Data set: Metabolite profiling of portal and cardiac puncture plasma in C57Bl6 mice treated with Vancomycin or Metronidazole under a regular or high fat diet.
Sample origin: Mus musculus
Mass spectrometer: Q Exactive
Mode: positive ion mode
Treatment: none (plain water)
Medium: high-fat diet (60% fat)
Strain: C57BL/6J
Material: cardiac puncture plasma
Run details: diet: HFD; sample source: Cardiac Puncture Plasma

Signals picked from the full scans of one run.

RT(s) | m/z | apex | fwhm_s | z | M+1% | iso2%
445 | 703.359 | 5.2e5 | 6 | - | - | -
445 | 600.878 | 4.3e5 | 5 | - | - | -
445 | 270.975 | 3.9e5 | 6 | - | - | -
445 | 304.057 | 2.5e5 | 5 | - | - | -
445 | 160.967 | 6.6e5 | 6 | - | - | -
445 | 669.366 | 3.9e5 | 4 | 2 | 58 | -
445 | 737.853 | 3.1e5 | 5 | - | - | -
446 | 199.989 | 3.7e5 | 6 | - | - | -
446 | 101.003 | 3.5e5 | 6 | - | - | -
446 | 226.941 | 2.1e6 | 7 | - | - | -
446 | 236.070 | 1.5e6 | 6 | 1 | 12 | 5
446 | 135.002 | 9.7e5 | 6 | - | - | -
446 | 635.372 | 3.4e5 | 5 | - | - | -
446 | 159.966 | 1.7e6 | 7 | - | - | -
446 | 158.970 | 4.7e5 | 7 | - | - | -
446 | 277.096 | 2.1e5 | 3 | - | - | -
447 | 771.345 | 6.1e5 | 6 | - | - | -
447 | 362.904 | 2.6e5 | 6 | - | - | -
447 | 158.957 | 5.9e5 | 7 | - | - | -
447 | 261.129 | 2.9e5 | 5 | - | - | -
447 | 698.427 | 1.7e5 | 4 | - | - | -
447 | 608.461 | 2.5e5 | 4 | 1 | 24 | -
448 | 630.442 | 5.2e5 | 5 | 1 | 42 | -
448 | 343.067 | 2.6e5 | 2 | - | - | -
448 | 321.085 | 2.0e5 | 2 | - | - | -
448 | 305.155 | 1.9e5 | 2 | - | - | -
448 | 104.106 | 1.9e6 | 3 | - | - | -
448 | 299.104 | 5.0e5 | 3 | 1 | 19 | -
448 | 164.067 | 2.1e5 | 3 | - | - | -
448 | 780.543 | 2.0e5 | 3 | - | - | -
448 | 118.064 | 1.8e5 | 5 | - | - | -
448 | 168.037 | 1.6e5 | 3 | - | - | -
449 | 217.103 | 6.4e5 | 5 | - | - | -
449 | 173.077 | 7.8e5 | 6 | 1 | 8 | -
449 | 145.107 | 1.1e6 | 3 | 1 | 9 | -
449 | 118.122 | 3.4e5 | 4 | - | - | -
449 | 216.921 | 1.6e5 | 3 | - | - | -
450 | 628.426 | 1.9e5 | 2 | 1 | 37 | -
450 | 126.136 | 7.4e5 | 1 | - | - | -
450 | 606.445 | 2.0e5 | 3 | 1 | 38 | -
450 | 143.153 | 4.5e5 | 13 | - | - | -
450 | 423.734 | 2.9e5 | 3 | 1 | 7 | -
451 | 103.130 | 2.4e5 | 15 | - | - | -
451 | 421.256 | 1.1e6 | 5 | - | - | -
451 | 433.997 | 6.2e5 | 3 | 1 | 12 | -
451 | 501.984 | 4.7e5 | 3 | 1 | 11 | -
451 | 366.009 | 6.3e5 | 3 | 1 | 13 | -
451 | 100.075 | 1.9e5 | 13 | - | - | -
451 | 569.970 | 1.8e5 | 3 | - | - | -
451 | 222.147 | 3.9e5 | 3 | 1 | 18 | -
451 | 379.246 | 3.3e5 | 3 | 2 | 37 | -
451 | 505.070 | 2.7e5 | 3 | 1 | 15 | -
452 | 119.089 | 2.5e6 | 1 | 1 | 3 | -
452 | 230.036 | 1.7e6 | 3 | 1 | 7 | -
452 | 369.095 | 1.4e6 | 3 | 1 | 13 | -
452 | 142.085 | 4.0e5 | 7 | - | - | -
452 | 261.142 | 3.8e5 | 3 | - | - | -
452 | 573.056 | 1.9e5 | 3 | - | - | -
452 | 178.023 | 1.9e5 | 3 | - | - | -
452 | 580.429 | 1.2e6 | 3 | 1 | 31 | 6
452 | 301.109 | 1.1e6 | 3 | 1 | 10 | -
452 | 602.411 | 5.5e5 | 3 | 1 | 40 | -
452 | 421.758 | 5.2e5 | 5 | 2 | 32 | -
452 | 440.169 | 3.4e5 | 2 | 1 | 15 | -
452 | 437.083 | 3.3e5 | 3 | - | - | -
453 | 104.106 | 2.2e6 | 1 | - | - | -
453 | 309.159 | 4.5e5 | 3 | 1 | 14 | -
453 | 786.593 | 3.2e5 | 7 | - | - | -
453 | 448.219 | 2.2e5 | 3 | 1 | 21 | -
453 | 127.139 | 1.1e6 | 3 | 1 | 7 | -
453 | 377.146 | 6.0e5 | 3 | 1 | 14 | -
453 | 125.129 | 5.4e5 | 3 | - | - | -
453 | 550.384 | 5.2e5 | 3 | - | - | -
453 | 592.331 | 4.3e5 | 5 | 1 | 30 | -
453 | 571.355 | 3.6e5 | 9 | - | - | -
453 | 594.348 | 2.2e5 | 3 | - | - | -
453 | 782.561 | 1.9e5 | 5 | - | - | -
454 | 306.073 | 7.9e5 | 5 | 1 | 8 | -
454 | 130.085 | 6.4e5 | 5 | 1 | 8 | -
454 | 572.366 | 6.3e5 | 3 | 1 | 36 | -
454 | 238.086 | 3.6e5 | 4 | 1 | 11 | -
454 | 758.562 | 3.1e5 | 10 | 1 | 52 | -
454 | 600.396 | 1.8e5 | 3 | - | - | -
454 | 148.096 | 4.7e5 | 6 | - | - | -
454 | 309.212 | 3.2e5 | 3 | 1 | 18 | -
454 | 287.231 | 1.9e5 | 3 | - | - | -
454 | 551.387 | 1.9e5 | 3 | - | - | -
454 | 118.122 | 9.3e5 | 2 | - | - | -
455 | 658.304 | 5.9e5 | 4 | 1 | 36 | -
455 | 578.414 | 3.9e5 | 4 | 1 | 32 | -
455 | 178.143 | 2.4e5 | 3 | - | - | -
455 | 402.169 | 7.5e5 | 4 | 1 | 19 | -
456 | 380.187 | 2.6e6 | 4 | 1 | 15 | -
456 | 470.157 | 2.5e5 | 3 | 1 | 25 | -
456 | 591.321 | 1.3e6 | 5 | - | - | -
456 | 260.184 | 1.5e6 | 3 | 1 | 14 | -
456 | 142.947 | 1.4e6 | 2 | - | - | -
456 | 614.335 | 3.8e5 | 4 | - | - | -
456 | 195.002 | 1.6e5 | 5 | - | - | -
457 | 144.981 | 3.9e5 | 13 | - | - | -
